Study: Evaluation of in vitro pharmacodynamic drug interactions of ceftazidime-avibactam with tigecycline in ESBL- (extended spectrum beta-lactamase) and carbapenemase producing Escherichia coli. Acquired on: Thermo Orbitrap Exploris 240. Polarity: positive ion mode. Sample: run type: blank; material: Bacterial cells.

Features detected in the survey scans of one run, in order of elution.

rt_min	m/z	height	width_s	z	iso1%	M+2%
15.12	122.071	4.1e4	12	-	-	-
15.13	116.072	3.4e5	5	-	-	-
15.13	122.083	2.1e5	5	-	-	-
15.13	148.077	1.1e5	75	-	-	-
15.13	116.074	1.1e5	5	-	-	-
15.15	295.105	3.5e4	42	-	-	-
15.15	176.111	3.4e4	22	-	-	-
15.16	104.070	1.1e6	40	-	-	-
15.16	84.081	3.1e5	16	-	-	-
15.18	100.076	7.3e5	17	-	-	-
15.18	161.092	4.1e4	67	-	-	-
15.18	164.930	4.0e4	34	-	-	-
15.18	230.150	3.6e4	43	-	-	-
15.18	202.107	3.3e4	6	-	-	-
15.19	74.096	3.6e5	10	-	-	-
15.19	259.201	4.1e4	43	-	-	-
15.19	194.092	3.3e4	15	-	-	-
15.22	186.112	3.5e4	8	-	-	-
15.24	125.986	2.1e5	229	-	-	-
15.24	731.357	5.6e4	9	-	-	-
15.24	468.389	3.3e4	10	-	-	-
15.24	188.070	3.3e4	8	-	-	-
15.25	610.649	4.2e4	27	-	-	-
15.25	784.145	3.7e4	12	-	-	-
15.27	536.609	5.1e4	39	-	-	-
15.27	649.326	5.0e4	21	-	-	-
15.27	326.530	4.2e4	25	-	-	-
15.27	252.170	3.9e4	13	-	-	-
15.28	489.291	5.1e4	28	-	-	-
15.30	74.096	3.4e5	8	-	-	-
15.30	181.097	1.2e5	25	-	-	-
15.30	221.103	4.1e4	67	-	-	-
15.32	798.401	4.3e4	14	-	-	-
15.32	122.071	4.2e4	18	-	-	-
15.32	438.379	3.5e4	31	-	-	-
15.33	610.983	5.6e4	4	-	-	-
15.33	288.192	4.0e4	50	-	-	-
15.33	202.107	3.5e4	6	-	-	-
15.33	340.223	3.4e4	32	-	-	-
15.35	234.153	3.6e4	14	-	-	-
15.35	257.169	3.5e4	20	-	-	-
15.35	490.816	3.5e4	7	-	-	-
15.35	114.128	3.3e4	21	-	-	-
15.36	131.089	5.5e4	47	-	-	-
15.36	711.681	4.2e4	29	-	-	-
15.36	731.024	3.7e4	23	-	-	-
15.38	426.223	4.1e4	19	-	-	-
15.38	98.096	4.0e4	9	-	-	-
15.38	109.076	3.7e4	26	-	-	-
15.39	132.065	1.4e6	18	-	-	-
15.39	115.086	5.5e5	50	-	-	-
15.39	134.071	3.3e4	39	-	-	-
15.39	129.074	3.3e4	8	-	-	-
15.41	112.112	3.7e4	16	-	-	-
15.41	122.063	3.4e4	17	-	-	-
15.42	151.086	4.5e4	122	-	-	-
15.42	131.049	3.4e4	22	-	-	-
15.45	76.039	2.0e5	9	-	-	-
15.45	70.066	4.8e4	6	-	-	-
15.45	803.406	4.8e4	18	-	-	-
15.45	168.077	4.1e4	70	-	-	-
15.45	652.326	3.6e4	7	-	-	-
15.47	536.275	9.9e4	32	-	-	-
15.47	166.053	3.8e4	46	-	-	-
15.49	687.589	4.1e4	6	-	-	-
15.49	279.093	3.9e4	29	-	-	-
15.49	648.992	3.8e4	5	-	-	-
15.49	144.982	3.3e4	25	-	-	-
15.50	106.068	3.8e4	28	-	-	-
15.50	180.102	3.5e4	39	-	-	-
15.50	209.103	3.4e4	31	-	-	-
15.50	255.153	3.4e4	19	-	-	-
15.52	176.111	3.4e4	33	-	-	-
15.52	457.277	3.3e4	19	-	-	-
15.53	551.285	1.4e5	24	2	61	-
15.53	535.941	1.2e5	30	-	-	-
15.53	458.254	4.8e4	13	-	-	-
15.53	438.379	3.6e4	19	-	-	-
15.53	166.082	3.4e4	7	-	-	-
15.55	649.325	3.3e4	7	-	-	-
15.56	247.108	1.1e5	124	-	-	-
15.56	181.097	9.5e4	12	-	-	-
15.56	152.070	4.2e4	113	-	-	-
15.56	268.165	4.0e4	63	-	-	-
15.58	711.347	6.1e4	33	-	-	-
15.58	584.278	5.4e4	17	-	-	-
15.58	334.338	4.9e4	68	-	-	-
15.58	200.128	3.6e4	12	-	-	-
15.58	116.143	3.5e4	20	-	-	-
15.59	152.118	3.7e4	79	-	-	-
15.59	490.817	3.3e4	7	-	-	-
15.61	74.096	3.7e5	16	-	-	-
15.61	181.097	9.9e4	5	-	-	-
15.61	273.048	3.9e4	11	-	-	-
15.62	252.170	4.3e4	18	-	-	-
15.62	162.076	4.1e4	10	-	-	-
15.62	259.201	3.9e4	19	-	-	-
15.62	731.357	3.4e4	8	-	-	-
15.64	74.060	5.9e5	11	-	-	-
15.64	203.223	5.4e4	24	-	-	-
15.64	141.066	3.7e4	10	-	-	-
15.66	304.166	4.4e4	55	-	-	-
15.66	175.086	3.4e4	10	-	-	-
15.67	137.071	3.5e4	6	-	-	-
15.67	292.173	3.4e4	13	-	-	-
15.69	195.113	1.6e5	60	-	-	-
15.69	295.105	3.7e4	11	-	-	-
15.70	253.154	3.3e4	9	-	-	-
15.72	388.292	6.3e4	12	-	-	-
15.72	122.099	3.8e4	44	-	-	-
15.72	98.096	3.2e4	9	-	-	-
15.73	154.097	3.6e4	12	-	-	-
15.75	180.113	5.6e4	27	-	-	-
15.75	711.013	5.5e4	43	-	-	-
15.75	61.011	3.6e4	42	-	-	-
15.76	132.065	1.3e6	10	-	-	-
15.76	117.067	7.3e4	32	-	-	-
15.76	271.201	3.7e4	34	-	-	-
15.78	120.081	9.9e5	160	-	-	-
15.78	133.098	4.1e4	13	-	-	-
15.81	132.104	1.3e5	5	-	-	-
15.81	182.117	4.5e4	58	-	-	-
15.81	122.099	4.2e4	21	-	-	-
15.81	537.535	3.9e4	32	-	-	-
15.81	122.071	3.4e4	17	-	-	-
15.83	106.050	5.4e5	44	-	-	-
15.83	76.039	2.3e5	30	-	-	-
15.83	231.218	5.6e4	13	-	-	-
15.83	314.207	4.1e4	32	-	-	-
15.83	220.133	4.0e4	44	-	-	-
15.83	482.405	3.7e4	93	-	-	-
15.84	512.596	6.8e4	15	-	-	-
15.84	157.133	4.5e4	59	-	-	-
15.84	156.113	4.0e4	87	-	-	-
15.84	638.923	3.6e4	8	-	-	-
15.86	147.081	3.5e4	69	-	-	-
15.87	263.082	1.4e5	162	-	-	-
15.87	106.068	3.5e4	24	-	-	-
15.87	226.130	3.4e4	6	-	-	-
15.89	168.069	4.8e4	6	-	-	-
15.89	767.888	4.0e4	25	2	80	-
15.89	122.071	3.5e4	6	-	-	-
15.90	181.097	1.0e5	13	-	-	-
15.90	227.158	3.4e4	39	-	-	-
15.92	84.081	3.4e5	53	-	-	-
15.92	103.054	4.2e4	28	-	-	-
15.92	652.075	4.2e4	7	-	-	-
15.92	652.326	3.8e4	22	-	-	-
15.92	285.144	3.7e4	32	-	-	-
15.93	132.065	1.4e6	18	-	-	-
15.93	103.058	3.3e4	8	-	-	-
15.95	486.765	4.6e4	19	-	-	-
15.95	784.395	4.3e4	7	-	-	-
15.96	374.276	1.6e5	8	-	-	-
15.96	228.419	5.9e4	4	-	-	-
15.96	152.118	3.6e4	11	-	-	-
15.96	187.642	3.5e4	8	-	-	-
15.98	74.096	3.7e5	12	-	-	-
15.98	272.700	9.3e4	14	-	-	-
15.98	292.173	3.7e4	15	-	-	-
16.00	512.262	6.8e4	14	-	-	-
16.00	494.811	4.9e4	6	-	-	-
16.00	122.063	3.7e4	35	-	-	-
16.01	183.084	4.2e4	201	-	-	-
16.01	247.111	3.9e4	14	-	-	-
16.01	133.098	3.4e4	12	-	-	-
16.04	223.108	4.1e4	34	-	-	-
16.04	169.061	3.2e4	10	-	-	-
16.06	517.334	4.8e4	7	-	-	-
16.07	412.266	1.1e5	49	-	-	-
16.07	652.076	5.6e4	17	-	-	-
16.07	240.171	3.9e4	31	-	-	-
16.09	100.076	7.2e5	7	-	-	-
16.09	610.290	4.6e4	22	-	-	-
16.09	125.107	4.4e4	83	-	-	-
16.09	76.094	4.2e4	131	-	-	-
16.09	142.948	3.6e4	8	-	-	-
16.10	132.098	5.6e4	6	-	-	-
16.12	120.065	1.8e6	4	-	-	-
16.12	175.086	4.4e4	38	-	-	-
16.12	147.076	4.2e4	88	-	-	-
16.13	180.077	3.4e4	23	-	-	-
16.13	112.112	3.2e4	15	-	-	-
16.15	104.070	1.2e6	23	-	-	-
16.15	642.123	3.3e4	8	-	-	-
16.16	132.065	1.3e6	13	-	-	-
16.16	117.074	9.0e5	12	-	-	-
16.16	100.076	7.5e5	16	-	-	-
16.16	122.078	1.2e5	17	-	-	-
16.18	271.201	4.0e4	16	-	-	-
16.18	869.097	3.8e4	12	-	-	-
16.18	122.063	3.8e4	18	-	-	-
16.18	134.035	3.3e4	49	-	-	-
16.19	148.077	9.3e4	12	-	-	-
16.21	439.764	1.1e5	23	-	-	-
16.21	160.133	3.7e4	10	-	-	-
16.21	259.107	3.5e4	23	-	-	-
16.23	285.144	3.8e4	16	-	-	-
16.23	639.124	3.4e4	9	-	-	-
16.24	426.222	4.5e4	29	-	-	-
16.26	84.081	3.4e5	14	-	-	-
16.26	231.134	3.6e4	77	-	-	-
16.26	167.081	3.5e4	42	-	-	-
16.27	106.050	5.5e5	44	-	-	-
16.27	440.265	6.5e4	24	-	-	-
16.27	279.131	6.2e4	29	-	-	-
16.27	214.118	4.0e4	42	-	-	-
16.29	181.097	1.3e5	76	-	-	-
16.29	307.165	3.5e4	9	-	-	-
16.30	208.108	3.6e4	33	-	-	-
16.30	116.075	3.3e4	10	-	-	-
16.32	179.093	3.6e4	29	-	-	-
16.33	338.207	3.7e4	20	-	-	-
16.33	134.071	3.5e4	49	-	-	-
16.35	117.074	8.6e5	10	-	-	-
16.35	116.089	5.7e4	13	-	-	-
16.35	131.053	3.5e4	43	-	-	-
16.36	522.775	1.3e5	18	-	-	-
16.36	230.150	4.9e4	21	-	-	-
16.36	239.114	4.6e4	115	-	-	-
16.36	122.099	4.5e4	75	-	-	-
16.36	245.113	4.4e4	31	-	-	-
16.36	288.192	4.0e4	37	-	-	-
16.38	100.076	7.1e5	6	-	-	-
16.38	221.103	4.1e4	22	-	-	-
16.38	219.076	3.6e4	21	-	-	-
16.38	176.111	3.2e4	19	-	-	-
16.39	132.065	1.5e6	27	-	-	-
16.39	74.060	8.1e5	36	-	-	-
16.39	158.916	1.3e5	30	-	-	-
16.39	294.842	8.2e4	23	-	-	-
16.39	117.067	6.8e4	24	-	-	-
16.39	61.011	3.7e4	6	-	-	-
16.42	102.091	5.4e4	6	-	-	-
16.42	98.071	3.9e4	97	-	-	-
16.44	74.096	3.6e5	24	-	-	-
16.44	116.087	5.5e4	68	-	-	-
16.46	76.039	2.5e5	30	-	-	-
16.46	192.087	8.0e4	24	-	-	-
16.46	663.453	3.3e4	18	-	-	-
16.47	168.069	6.2e4	39	-	-	-
16.47	310.816	5.8e4	18	-	-	-
16.49	523.276	6.7e4	23	-	-	-
16.49	237.087	5.0e4	17	-	-	-
16.49	140.070	5.0e4	43	-	-	-
16.49	159.124	3.2e4	6	-	-	-
16.50	100.076	8.1e5	11	-	-	-
16.50	115.086	5.8e5	107	-	-	-
16.50	212.139	6.6e4	67	-	-	-
16.50	180.898	4.9e4	35	-	-	-
16.50	134.035	3.8e4	41	-	-	-
16.50	160.133	3.5e4	9	-	-	-
16.50	118.077	3.4e4	30	-	-	-
16.52	253.154	4.7e4	15	-	-	-
16.52	371.315	3.6e4	175	-	-	-
16.52	208.108	3.3e4	23	-	-	-
16.53	206.637	7.1e4	13	-	-	-
16.53	229.174	4.0e4	75	-	-	-
16.53	134.071	3.8e4	35	-	-	-
16.53	784.147	3.7e4	6	-	-	-
16.55	134.106	4.8e4	255	-	-	-
16.56	490.817	5.2e4	19	-	-	-
16.56	236.139	4.1e4	39	-	-	-
16.56	133.099	3.4e4	16	-	-	-
16.59	174.890	4.9e4	23	-	-	-
16.59	224.128	4.8e4	55	-	-	-
16.59	227.175	3.7e4	8	-	-	-
16.59	276.155	3.5e4	32	-	-	-
16.59	184.133	3.4e4	6	-	-	-
16.61	166.053	4.1e4	36	-	-	-
16.61	302.207	3.8e4	64	-	-	-
16.64	304.165	4.4e4	74	-	-	-
16.64	61.011	3.6e4	9	-	-	-
16.67	116.090	3.3e4	10	-	-	-
16.69	122.083	2.4e5	6	-	-	-
16.69	202.107	4.0e4	29	-	-	-
16.69	226.180	3.8e4	16	-	-	-
16.69	186.112	3.4e4	34	-	-	-
16.69	156.113	3.3e4	7	-	-	-
16.70	209.103	4.4e4	53	-	-	-
16.70	190.144	3.5e4	22	-	-	-
16.72	85.076	3.3e4	21	-	-	-
16.72	147.076	3.2e4	20	-	-	-
16.76	84.081	3.9e5	34	-	-	-
16.76	152.118	4.4e4	112	-	-	-
16.76	268.165	4.1e4	32	-	-	-
16.76	314.207	4.0e4	18	-	-	-
16.76	161.092	3.9e4	86	-	-	-
16.78	214.119	5.0e4	23	-	-	-
16.78	154.097	3.5e4	9	-	-	-
16.80	76.039	2.6e5	17	-	-	-
16.80	798.901	4.2e4	11	-	-	-
16.81	106.050	5.4e5	8	-	-	-
16.81	160.060	4.5e4	6	-	-	-
16.81	257.197	4.5e4	125	-	-	-
16.81	340.223	3.5e4	34	-	-	-
16.81	241.118	3.3e4	16	-	-	-
16.83	802.398	4.0e4	21	-	-	-
16.84	74.096	3.6e5	21	-	-	-
16.84	473.259	1.8e5	18	2	60	-
16.84	273.648	1.5e5	23	-	-	-
16.86	371.204	5.5e4	10	-	-	-
16.86	116.054	5.5e4	38	-	-	-
16.86	116.143	3.8e4	27	-	-	-
16.86	641.784	3.7e4	10	-	-	-
16.87	309.167	4.4e4	4	-	-	-
16.87	175.086	3.5e4	28	-	-	-
16.89	117.067	6.7e4	7	-	-	-
16.89	627.719	4.6e4	11	-	-	-
16.89	645.428	4.1e4	21	-	-	-
16.89	482.405	4.1e4	22	-	-	-
16.89	122.071	4.1e4	15	-	-	-
16.89	565.566	3.8e4	7	-	-	-
16.89	231.134	3.6e4	47	-	-	-
16.89	109.076	3.5e4	26	-	-	-
16.90	323.218	2.6e5	19	-	-	-
16.90	151.035	1.5e5	35	-	-	-
16.90	546.289	6.3e4	19	-	-	-
16.90	274.150	4.4e4	24	-	-	-
16.90	214.118	3.6e4	9	-	-	-
16.92	74.096	3.3e5	8	-	-	-
16.92	390.211	3.2e5	25	3	66	-
16.92	596.304	5.2e4	24	-	-	-
16.92	110.009	4.4e4	17	-	-	-
16.92	75.063	4.3e4	107	-	-	-
16.92	306.306	3.7e4	39	-	-	-
16.92	61.011	3.5e4	8	-	-	-
16.93	556.301	1.5e5	24	2	60	-
16.93	166.089	5.1e4	16	-	-	-
16.93	203.103	3.8e4	29	-	-	-
16.95	584.812	7.2e5	21	2	61	-
16.95	458.254	4.5e4	16	-	-	-
16.95	317.149	3.5e4	9	-	-	-
16.97	100.076	7.7e5	16	-	-	-
16.97	323.720	1.0e5	19	-	-	-
16.97	117.067	6.4e4	25	-	-	-
16.97	156.113	4.1e4	56	-	-	-
16.97	798.652	3.7e4	12	-	-	-
16.98	312.178	8.9e4	11	-	-	-
16.98	390.879	6.8e4	21	-	-	-
16.98	147.081	3.9e4	13	-	-	-
16.98	334.338	3.5e4	11	-	-	-
16.98	663.453	3.3e4	26	-	-	-
17.00	176.111	3.9e4	18	-	-	-
17.00	279.131	3.7e4	12	-	-	-
17.00	103.054	3.5e4	59	-	-	-
17.00	263.142	3.5e4	20	-	-	-
17.01	90.055	1.8e6	5	-	-	-
17.01	132.065	1.3e6	9	-	-	-
17.01	338.207	4.0e4	8	-	-	-
17.03	104.071	1.1e6	6	-	-	-
17.03	284.172	9.4e5	9	1	14	-
17.03	244.174	4.8e4	79	-	-	-
17.03	324.172	4.2e4	5	-	-	-
17.03	141.113	4.1e4	14	-	-	-
17.04	148.077	1.2e5	67	-	-	-
17.04	306.153	6.0e4	11	-	-	-
17.04	586.317	4.7e4	17	-	-	-
17.04	285.217	4.3e4	129	-	-	-
17.04	223.108	4.2e4	56	-	-	-
17.04	175.086	3.4e4	77	-	-	-
17.04	122.071	3.3e4	7	-	-	-
17.04	195.088	3.2e4	6	-	-	-
17.06	76.039	2.5e5	29	-	-	-
17.06	236.128	3.5e4	8	-	-	-
17.06	294.181	3.3e4	6	-	-	-
17.07	257.169	4.0e4	5	-	-	-
17.07	292.174	3.6e4	6	-	-	-
17.07	168.077	3.5e4	114	-	-	-
17.07	236.139	3.3e4	8	-	-	-
17.09	595.803	6.1e4	32	-	-	-
17.09	106.068	3.7e4	14	-	-	-
17.10	180.102	4.2e4	7	-	-	-
17.10	426.223	4.1e4	58	-	-	-
17.10	114.128	3.8e4	10	-	-	-
17.10	176.111	3.8e4	28	-	-	-
17.14	100.076	7.6e5	14	-	-	-
17.14	302.207	3.9e4	8	-	-	-
17.14	209.103	3.8e4	9	-	-	-
17.14	639.123	3.4e4	7	-	-	-
17.15	132.065	1.3e6	7	-	-	-
17.15	98.096	3.3e4	15	-	-	-
17.17	147.113	1.0e6	43	-	-	-
17.17	542.749	4.8e4	19	-	-	-
17.17	283.175	3.6e4	31	-	-	-
17.17	438.379	3.5e4	27	-	-	-
17.18	84.081	3.7e5	40	-	-	-
17.18	132.098	6.7e4	9	-	-	-
17.18	166.097	3.8e4	39	-	-	-
17.20	444.264	6.4e4	17	-	-	-
17.21	216.134	7.0e4	81	-	-	-
17.21	798.402	5.0e4	9	-	-	-
17.21	117.076	3.4e4	15	-	-	-
17.21	133.097	3.2e4	36	-	-	-
17.23	263.082	9.5e4	16	-	-	-
17.23	140.070	3.4e4	17	-	-	-
17.24	101.079	6.0e4	6	-	-	-
17.24	203.223	4.1e4	32	-	-	-
17.26	323.720	3.4e4	4	-	-	-
17.26	268.165	3.3e4	24	-	-	-
